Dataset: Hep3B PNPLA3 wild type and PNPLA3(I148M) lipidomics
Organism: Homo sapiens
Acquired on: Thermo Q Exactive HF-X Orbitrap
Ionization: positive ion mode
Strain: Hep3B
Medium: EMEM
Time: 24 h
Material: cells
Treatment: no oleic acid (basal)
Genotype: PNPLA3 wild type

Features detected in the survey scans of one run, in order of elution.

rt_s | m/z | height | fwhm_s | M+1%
1306 | 368.2801 | 1.3e6 | 5 | -
1306 | 1950.8618 | 1.3e6 | 5 | -
1306 | 665.4601 | 7.7e5 | 20 | -
1307 | 273.2575 | 5.6e6 | 6 | 27
1307 | 203.1795 | 5.0e6 | 6 | 18
1307 | 201.1638 | 4.6e6 | 6 | 16
1307 | 219.2107 | 4.2e6 | 6 | -
1307 | 217.1950 | 4.1e6 | 6 | -
1307 | 746.6576 | 3.5e6 | 13 | -
1307 | 651.6071 | 2.1e6 | 5 | 45
1307 | 299.2732 | 2.0e6 | 5 | -
1307 | 680.4803 | 1.9e6 | 17 | -
1307 | 221.2262 | 1.8e6 | 5 | -
1307 | 1975.8637 | 1.6e6 | 4 | -
1307 | 219.7606 | 1.5e6 | 5 | -
1307 | 372.4462 | 1.4e6 | 6 | -
1307 | 219.8722 | 1.1e6 | 5 | -
1307 | 219.6492 | 1.0e6 | 5 | -
1307 | 262.2608 | 8.8e5 | 5 | -
1308 | 1302.2053 | 7.5e6 | 5 | 98
1308 | 218.9778 | 1.7e6 | 5 | -
1308 | 327.3044 | 1.5e6 | 6 | -
1308 | 218.8663 | 1.4e6 | 4 | -
1308 | 743.6407 | 7.7e5 | 12 | -
1308 | 1324.1825 | 3.1e6 | 5 | 106
1308 | 673.5885 | 2.9e6 | 7 | 55
1308 | 724.6598 | 1.8e6 | 4 | -
1308 | 219.0895 | 1.3e6 | 5 | -
1308 | 381.3516 | 1.0e6 | 11 | -
1309 | 1345.2503 | 7.3e6 | 4 | 105
1309 | 663.4534 | 4.6e6 | 18 | -
1309 | 419.3155 | 3.6e6 | 114 | 25
1309 | 1062.9414 | 1.5e6 | 4 | 96
1309 | 681.4835 | 1.3e6 | 19 | -
1309 | 689.5625 | 1.1e6 | 4 | -
1309 | 951.8351 | 1.1e6 | 7 | -
1309 | 890.8532 | 9.5e5 | 13 | -
1309 | 1034.9106 | 8.5e5 | 5 | -
1309 | 615.4873 | 6.3e5 | 28 | -
1310 | 1951.8739 | 2.6e6 | 3 | 85
1310 | 998.9108 | 2.1e6 | 4 | 55
1310 | 1333.2471 | 1.9e6 | 6 | 95
1310 | 925.8195 | 1.6e6 | 6 | 68
1310 | 391.2839 | 1.3e6 | 25 | -
1311 | 1300.2628 | 7.6e6 | 4 | 85
1311 | 1036.9264 | 3.1e6 | 5 | 76
1311 | 1276.1940 | 2.6e6 | 4 | 81
1311 | 1924.8568 | 1.5e6 | 4 | 179
1311 | 1299.1782 | 1.1e6 | 4 | -
1311 | 688.5206 | 8.4e5 | 37 | -
1312 | 614.4838 | 1.5e6 | 226 | -
1312 | 760.6730 | 1.3e6 | 8 | -
1312 | 625.5918 | 8.4e5 | 4 | -
1312 | 371.3155 | 6.4e5 | 22 | -
1312 | 716.5521 | 6.2e5 | 23 | -
1313 | 1272.1556 | 4.4e6 | 7 | 97
1313 | 737.6957 | 2.0e6 | 4 | 52
1313 | 386.3779 | 1.7e6 | 5 | -
1313 | 369.2234 | 1.5e6 | 5 | -
1313 | 369.4857 | 1.2e6 | 5 | -
1313 | 1005.8574 | 1.1e6 | 25 | 72
1313 | 271.2418 | 1.0e6 | 5 | -
1313 | 1034.9707 | 8.5e5 | 4 | -
1313 | 740.7062 | 7.1e5 | 5 | -
1313 | 591.5710 | 6.6e5 | 5 | -
1314 | 1897.7446 | 6.4e6 | 5 | 75
1314 | 1931.8174 | 5.6e6 | 5 | 138
1314 | 210.3060 | 5.0e6 | 4 | -
1314 | 1896.7690 | 4.9e6 | 4 | -
1314 | 210.4175 | 3.7e6 | 4 | -
1314 | 210.1945 | 3.5e6 | 4 | 55
1314 | 993.9356 | 3.0e6 | 5 | 77
1314 | 729.6592 | 2.6e6 | 224 | -
1314 | 301.2888 | 2.4e6 | 8 | 29
1314 | 210.3124 | 2.2e6 | 4 | -
1314 | 210.2009 | 1.5e6 | 5 | 46
1314 | 210.4239 | 1.4e6 | 4 | -
1314 | 1290.2100 | 1.4e6 | 6 | 82
1314 | 367.3355 | 9.9e5 | 5 | -
1314 | 702.5381 | 9.8e5 | 222 | 49
1314 | 725.6086 | 8.4e5 | 52 | -
1314 | 408.3684 | 7.8e5 | 34 | -
1315 | 864.8382 | 2.4e6 | 7 | 52
1315 | 751.6357 | 2.0e6 | 5 | 69
1315 | 537.5352 | 9.3e5 | 58 | -
1315 | 698.6443 | 6.9e5 | 5 | -
1315 | 313.3212 | 2.2e6 | 241 | -
1315 | 664.4570 | 1.9e6 | 27 | -
1315 | 1008.8964 | 1.5e6 | 5 | -
1316 | 1011.9131 | 3.5e6 | 10 | -
1316 | 1010.9101 | 3.2e6 | 11 | -
1316 | 1007.8403 | 2.0e6 | 5 | 68
1316 | 603.5345 | 1.4e6 | 5 | 41
1316 | 838.8213 | 1.4e6 | 5 | -
1316 | 1937.7790 | 8.9e5 | 6 | -
1316 | 663.6395 | 7.6e5 | 20 | -
1317 | 577.5187 | 5.9e6 | 5 | 36
1317 | 1014.9302 | 4.0e6 | 10 | 37
1317 | 1929.7751 | 2.6e6 | 4 | 108
1317 | 1042.9349 | 2.5e6 | 5 | 80
1317 | 1281.2176 | 2.2e6 | 6 | 122
1317 | 969.6658 | 2.0e6 | 5 | -
1317 | 952.2429 | 1.9e6 | 5 | -
1317 | 556.4418 | 1.0e6 | 221 | -
1317 | 639.5824 | 9.4e5 | 183 | -
1317 | 659.5983 | 8.8e5 | 8 | -
1317 | 397.3826 | 8.5e5 | 10 | -
1317 | 879.8186 | 6.4e5 | 20 | -
1318 | 981.8235 | 5.7e6 | 5 | 78
1318 | 1903.7568 | 5.4e6 | 4 | 129
1318 | 699.6038 | 3.1e6 | 188 | 43
1318 | 961.9909 | 2.3e6 | 4 | -
1318 | 1003.9445 | 2.0e6 | 4 | 39
1318 | 970.6837 | 1.5e6 | 4 | -
1318 | 953.2332 | 1.3e6 | 5 | -
1318 | 584.4733 | 9.9e5 | 61 | -
1318 | 1626.5145 | 9.9e5 | 6 | -
1318 | 240.2190 | 9.5e5 | 5 | -
1318 | 240.2264 | 9.1e5 | 5 | -
1318 | 708.6093 | 6.7e5 | 29 | -
1318 | 240.4702 | 6.4e5 | 5 | -
1319 | 1335.2659 | 1.1e6 | 5 | 87
1319 | 1604.4510 | 8.4e5 | 5 | 96
1319 | 394.3528 | 8.4e5 | 191 | -
1319 | 452.3946 | 7.7e5 | 105 | -
1320 | 1295.2344 | 5.9e6 | 4 | 92
1320 | 1877.7413 | 3.6e6 | 6 | 133
1320 | 551.5031 | 3.5e6 | 5 | 32
1320 | 1935.8396 | 1.7e6 | 11 | -
1320 | 1278.2066 | 1.4e6 | 5 | 106
1320 | 656.6338 | 1.3e6 | 5 | -
1320 | 282.2791 | 1.2e6 | 186 | -
1320 | 384.3257 | 1.0e6 | 191 | -
1320 | 1300.1881 | 7.2e5 | 4 | 120
1320 | 233.7155 | 6.3e5 | 8 | -
1321 | 1321.2498 | 5.4e6 | 5 | 96
1321 | 1851.7284 | 2.6e6 | 8 | 113
1321 | 633.5812 | 1.7e6 | 6 | 49
1321 | 935.9716 | 1.3e6 | 6 | -
1321 | 1960.8536 | 1.3e6 | 4 | 80
1321 | 1573.4830 | 1.2e6 | 6 | 97
1321 | 942.8439 | 1.1e6 | 7 | -
1321 | 214.4138 | 9.3e5 | 12 | -
1321 | 1028.9187 | 9.0e5 | 9 | -
1321 | 600.4682 | 8.6e5 | 203 | -
1322 | 1348.2676 | 1.5e6 | 4 | 63
1322 | 1411.2956 | 1.5e6 | 4 | 84
1322 | 1599.4974 | 1.4e6 | 6 | 130
1322 | 1437.3119 | 1.1e6 | 4 | 84
1323 | 955.8086 | 4.0e6 | 10 | 71
1323 | 605.5503 | 1.3e6 | 5 | -
1323 | 935.7942 | 1.2e6 | 6 | -
1323 | 777.6520 | 1.2e6 | 4 | 45
1323 | 1689.5437 | 8.2e5 | 9 | 146
1323 | 938.8923 | 4.0e6 | 9 | -
1323 | 703.6549 | 9.8e5 | 36 | -
1323 | 383.3306 | 9.0e5 | 8 | -
1323 | 352.2457 | 8.8e5 | 88 | -
1323 | 1715.5615 | 8.6e5 | 5 | 71
1323 | 760.6980 | 6.2e5 | 8 | -
1324 | 990.9054 | 7.2e6 | 7 | 63
1324 | 668.6169 | 1.8e6 | 185 | -
1324 | 943.2912 | 1.6e6 | 6 | -
1324 | 967.8709 | 1.6e6 | 4 | -
1324 | 926.5782 | 1.5e6 | 5 | -
1324 | 707.6057 | 1.1e6 | 194 | -
1324 | 927.5696 | 1.1e6 | 7 | -
1324 | 565.5667 | 9.2e5 | 185 | -
1324 | 944.3085 | 9.1e5 | 7 | -
1324 | 512.3010 | 8.1e5 | 185 | -
1324 | 575.5035 | 7.4e5 | 11 | -
1324 | 1053.9308 | 7.3e5 | 16 | -
1324 | 290.2689 | 6.9e5 | 184 | -
1325 | 607.5663 | 2.9e6 | 6 | 46
1325 | 916.9286 | 6.1e5 | 5 | 79
1326 | 635.5974 | 5.1e6 | 7 | 45
1326 | 964.8908 | 5.0e6 | 5 | 59
1326 | 579.5351 | 1.9e6 | 5 | 39
1326 | 1825.7109 | 1.9e6 | 5 | 128
1326 | 1038.9414 | 1.6e6 | 11 | 77
1326 | 689.6411 | 1.1e6 | 12 | 53
1326 | 681.5948 | 6.2e5 | 185 | -
1327 | 929.7933 | 3.0e6 | 5 | 51
1327 | 549.4874 | 1.2e6 | 6 | 50
1327 | 1005.8774 | 1.2e6 | 4 | 74
1327 | 1799.6939 | 1.1e6 | 4 | 151
1327 | 909.7626 | 8.3e5 | 4 | -
1327 | 468.3895 | 7.2e5 | 52 | -
1328 | 719.6495 | 1.2e6 | 192 | -
1328 | 1036.9287 | 1.1e6 | 5 | -
1328 | 1547.4636 | 8.2e5 | 4 | 78
1328 | 1027.9439 | 7.9e5 | 5 | 75
1328 | 664.6347 | 7.6e5 | 5 | -
1328 | 1284.2381 | 6.8e5 | 4 | -
1329 | 1295.2348 | 3.2e6 | 4 | 102
1329 | 523.4721 | 6.9e5 | 4 | -
1329 | 1024.9282 | 6.1e5 | 6 | 43
1330 | 979.8665 | 4.2e6 | 6 | 64
1330 | 1030.9370 | 1.9e6 | 6 | 71
1330 | 995.8411 | 1.0e6 | 6 | 61
1331 | 1361.2818 | 1.3e6 | 5 | 95
1332 | 1004.9232 | 1.4e6 | 6 | 76
1332 | 675.6281 | 9.7e5 | 10 | 44
1332 | 1026.9413 | 8.2e5 | 15 | -
1332 | 969.8952 | 6.7e5 | 13 | -
1332 | 953.8511 | 2.5e6 | 7 | 73
1332 | 1090.9748 | 8.3e5 | 5 | 85
1332 | 969.8267 | 6.7e5 | 8 | 64
1333 | 918.8848 | 1.5e6 | 10 | 69
1334 | 1065.9615 | 1.4e6 | 10 | -
1335 | 942.8848 | 6.3e5 | 4 | 65
1336 | 1349.2823 | 4.4e6 | 5 | 89
1336 | 1380.2481 | 3.5e6 | 6 | 94
1336 | 1047.9828 | 2.8e6 | 5 | 94
1336 | 723.6777 | 1.7e6 | 6 | 49
1336 | 243.2109 | 1.6e6 | 5 | -
1336 | 1358.2709 | 1.6e6 | 5 | 104
1336 | 257.2263 | 1.4e6 | 5 | -
1336 | 752.6919 | 1.4e6 | 5 | 63
1336 | 338.3416 | 1.4e6 | 202 | -
1336 | 287.2732 | 1.3e6 | 5 | -
1336 | 215.1795 | 9.9e5 | 5 | -
1336 | 247.2420 | 9.6e5 | 5 | -
1336 | 273.1849 | 9.1e5 | 129 | -
1336 | 1627.5273 | 7.5e5 | 5 | 139
1336 | 217.1952 | 7.3e5 | 3 | -
1336 | 201.1638 | 7.1e5 | 4 | -
1336 | 229.1951 | 6.8e5 | 4 | -
1336 | 273.2575 | 6.8e5 | 5 | -
1337 | 1401.3119 | 2.0e6 | 6 | 106
1337 | 313.1433 | 1.4e6 | 93 | -
1337 | 259.2420 | 8.7e5 | 5 | -
1338 | 892.8691 | 7.9e6 | 5 | 69
1338 | 619.6020 | 1.9e6 | 6 | 48
1338 | 1428.3313 | 1.9e6 | 5 | -
1338 | 722.6814 | 1.6e6 | 5 | -
1338 | 679.6356 | 9.6e5 | 15 | 52
1338 | 713.6553 | 8.2e5 | 191 | -
1338 | 1693.5769 | 6.5e5 | 5 | 135
1339 | 1019.8963 | 4.8e6 | 4 | 69
1339 | 748.6966 | 4.2e6 | 5 | 55
1339 | 1041.9575 | 3.1e6 | 6 | 77
1339 | 1064.9580 | 2.1e6 | 10 | -
1339 | 1070.9686 | 2.0e6 | 4 | 61
1339 | 1035.8720 | 1.5e6 | 4 | 50
1339 | 1668.5620 | 1.2e6 | 4 | -
1339 | 1036.9273 | 1.1e6 | 4 | 67
1339 | 285.2424 | 7.8e5 | 81 | -
1340 | 715.6607 | 2.4e6 | 6 | 59
1340 | 927.8338 | 1.2e6 | 4 | 56
1340 | 605.5497 | 8.8e5 | 5 | -
1340 | 1667.5575 | 7.2e5 | 4 | -
1340 | 1066.9657 | 6.1e5 | 10 | 69
1341 | 1044.9528 | 7.3e6 | 5 | 65
1341 | 1009.8561 | 4.4e6 | 4 | 66
1341 | 593.5868 | 1.9e6 | 6 | 26
1341 | 1030.9717 | 1.9e6 | 4 | 68
1341 | 1959.8197 | 1.9e6 | 4 | 141
1341 | 990.0255 | 8.1e5 | 4 | -
1341 | 546.2852 | 7.9e5 | 184 | -
1341 | 1038.9415 | 3.1e6 | 7 | 80
1341 | 866.8535 | 3.0e6 | 4 | 60
1341 | 578.5220 | 1.2e6 | 5 | -
1341 | 998.0826 | 7.3e5 | 11 | -
1342 | 1429.3329 | 1.4e6 | 4 | -
1343 | 383.3670 | 2.6e6 | 7 | 31
1343 | 1427.3284 | 1.9e6 | 4 | -
1343 | 551.5034 | 1.6e6 | 5 | -
1343 | 1005.8571 | 1.1e6 | 21 | -
1343 | 661.6134 | 9.0e5 | 6 | 53
1343 | 579.5345 | 7.9e5 | 5 | -
1344 | 745.6566 | 7.8e6 | 205 | -
1344 | 800.7274 | 1.9e6 | 5 | -
1344 | 259.2418 | 1.4e6 | 5 | -
1344 | 1363.2962 | 1.4e6 | 8 | 111
1344 | 1617.5335 | 1.3e6 | 8 | -
1344 | 1021.9645 | 1.1e6 | 5 | 72
1344 | 540.4474 | 1.1e6 | 225 | 33
1344 | 273.2573 | 9.6e5 | 5 | -
1344 | 201.1637 | 8.0e5 | 5 | -
1344 | 1380.2970 | 6.6e5 | 5 | -
1345 | 1306.2386 | 6.1e6 | 5 | 95
1345 | 1328.2181 | 3.2e6 | 6 | 100
1345 | 1980.8355 | 2.0e6 | 5 | 133
1345 | 243.2108 | 1.9e6 | 5 | -
1345 | 287.2731 | 1.3e6 | 5 | -
1345 | 257.2263 | 1.3e6 | 5 | -
1345 | 1641.5437 | 1.2e6 | 7 | 136
1345 | 215.1794 | 1.1e6 | 5 | -
1345 | 217.1950 | 1.0e6 | 6 | -
1345 | 203.1793 | 9.1e5 | 5 | -
1345 | 219.6497 | 9.1e5 | 4 | -
1345 | 247.2418 | 9.1e5 | 6 | -
1345 | 229.1950 | 8.4e5 | 5 | -
1345 | 219.7612 | 6.7e5 | 4 | -
1345 | 233.2262 | 6.7e5 | 6 | -
1346 | 724.6048 | 2.9e6 | 115 | -
1346 | 603.5345 | 1.1e6 | 7 | 56
1346 | 723.5111 | 9.7e5 | 17 | -
1346 | 256.2634 | 9.0e5 | 37 | -
1346 | 790.5887 | 6.5e5 | 19 | -
1346 | 1344.1961 | 6.2e5 | 4 | 72
1347 | 746.6585 | 4.0e6 | 184 | 30
1347 | 1012.9258 | 2.1e6 | 5 | 66
1347 | 1615.5272 | 2.0e6 | 8 | 110
1347 | 743.6775 | 9.0e5 | 54 | -
1347 | 504.0410 | 8.7e5 | 108 | -
1347 | 1618.5376 | 7.3e5 | 6 | -
1347 | 727.6721 | 6.2e5 | 21 | -
1348 | 689.6438 | 4.0e6 | 12 | 62
1348 | 1933.8055 | 1.2e6 | 5 | 155
1348 | 1620.4831 | 8.2e5 | 4 | -
1348 | 1006.8603 | 7.5e5 | 21 | -
1348 | 1337.2831 | 6.3e5 | 5 | 99
1349 | 577.5189 | 4.4e6 | 5 | 40
1349 | 1907.7896 | 3.7e6 | 4 | 139
1349 | 983.8342 | 3.3e6 | 4 | 66
1349 | 954.2320 | 1.8e6 | 5 | -
1349 | 971.7090 | 1.8e6 | 5 | -
1349 | 1005.9544 | 1.8e6 | 17 | 37
1349 | 972.7267 | 1.2e6 | 5 | -
1349 | 955.2215 | 1.2e6 | 6 | -
1349 | 1027.9121 | 9.5e5 | 169 | -
1349 | 240.7231 | 6.5e5 | 6 | -
1350 | 1028.9607 | 4.1e6 | 6 | 85
1350 | 1881.7744 | 2.1e6 | 4 | 110
1351 | 663.6284 | 6.4e6 | 7 | 42
1351 | 906.8852 | 1.3e6 | 6 | 77
1351 | 801.7308 | 1.2e6 | 5 | -
1351 | 1629.5439 | 6.1e5 | 5 | 107
1352 | 850.7856 | 7.1e6 | 4 | 56
1352 | 992.9213 | 6.8e6 | 5 | 62
1352 | 1004.9501 | 5.2e6 | 15 | -
1352 | 848.7702 | 4.3e6 | 4 | -
1352 | 957.8251 | 3.6e6 | 5 | 65
1352 | 551.5033 | 3.2e6 | 5 | 43
1352 | 822.7545 | 2.9e6 | 4 | 50
1352 | 824.7701 | 2.4e6 | 4 | 57
1352 | 760.5843 | 2.0e6 | 20 | 47
1352 | 1855.7562 | 1.3e6 | 4 | 143
1352 | 732.5506 | 1.0e6 | 166 | -
1352 | 549.4872 | 9.7e5 | 4 | -
1352 | 937.7877 | 8.3e5 | 4 | -
1352 | 637.6241 | 7.7e5 | 185 | -
1352 | 928.5729 | 7.7e5 | 4 | -
1352 | 945.3356 | 7.4e5 | 4 | -
1353 | 826.7430 | 1.8e6 | 5 | 58
1354 | 760.6899 | 7.9e5 | 27 | -
1354 | 1172.9597 | 6.2e5 | 5 | 77
1355 | 996.9319 | 6.9e5 | 5 | 53
1356 | 1283.0702 | 8.8e5 | 5 | 94
1358 | 1007.8990 | 1.1e6 | 6 | 74
1358 | 998.8944 | 1.0e6 | 5 | 65
1360 | 750.7126 | 2.5e6 | 6 | 48
1360 | 947.9167 | 1.3e6 | 13 | -
1360 | 946.9163 | 1.3e6 | 10 | -
1360 | 1483.3914 | 9.8e5 | 5 | 117
1360 | 703.6544 | 8.3e5 | 151 | 32
1362 | 981.8835 | 2.4e6 | 6 | 71
1362 | 1263.1873 | 1.7e6 | 6 | 93
1362 | 1032.9528 | 1.4e6 | 6 | 61
1362 | 997.8564 | 7.8e5 | 6 | 64
1363 | 577.5192 | 8.6e5 | 7 | -
1363 | 948.9205 | 6.5e5 | 10 | -
1364 | 647.6337 | 2.1e6 | 7 | 47
1364 | 925.8561 | 1.0e6 | 6 | 69
1365 | 955.8670 | 1.1e6 | 6 | 71
1366 | 1212.9899 | 1.7e6 | 6 | 87
1368 | 621.6191 | 1.9e6 | 8 | 48
1368 | 1436.3109 | 1.8e6 | 5 | 116
1368 | 1066.9741 | 1.1e6 | 6 | 68
1368 | 730.6594 | 1.1e6 | 181 | -
1368 | 1076.0147 | 8.4e5 | 5 | 63
1368 | 780.7225 | 7.6e5 | 6 | 55
1369 | 894.8847 | 3.5e6 | 6 | 67
1369 | 1458.3771 | 1.8e6 | 6 | 54
1370 | 750.7125 | 1.3e6 | 6 | -
1370 | 1457.3747 | 1.2e6 | 6 | -
1370 | 776.7283 | 1.1e6 | 6 | 63
1372 | 1037.8880 | 1.2e6 | 6 | 83
1372 | 802.7426 | 6.5e5 | 6 | -
1373 | 1021.9134 | 3.6e6 | 6 | 71
1373 | 1072.9838 | 1.9e6 | 6 | 76
1375 | 1046.9684 | 5.0e6 | 6 | 67
1375 | 717.6737 | 1.1e6 | 8 | 45
1376 | 1011.8700 | 3.3e6 | 5 | 79
1376 | 1032.9862 | 1.3e6 | 7 | 75
1376 | 577.5188 | 1.3e6 | 6 | 30
1376 | 1963.8505 | 7.8e5 | 5 | 138
1378 | 1671.5901 | 6.1e5 | 5 | 139
1379 | 1379.3287 | 3.9e6 | 5 | 101
1379 | 934.9162 | 9.7e5 | 7 | 68
1379 | 698.6811 | 8.7e5 | 5 | 60
1379 | 1384.2827 | 6.4e5 | 5 | 124
1380 | 1645.5732 | 7.6e5 | 5 | 102
1381 | 969.8825 | 6.4e6 | 6 | 68
1381 | 1020.9526 | 3.5e6 | 6 | 69
1381 | 691.6604 | 1.6e6 | 9 | 58
1381 | 725.6880 | 1.5e6 | 129 | -
1381 | 986.8556 | 1.2e6 | 6 | 37
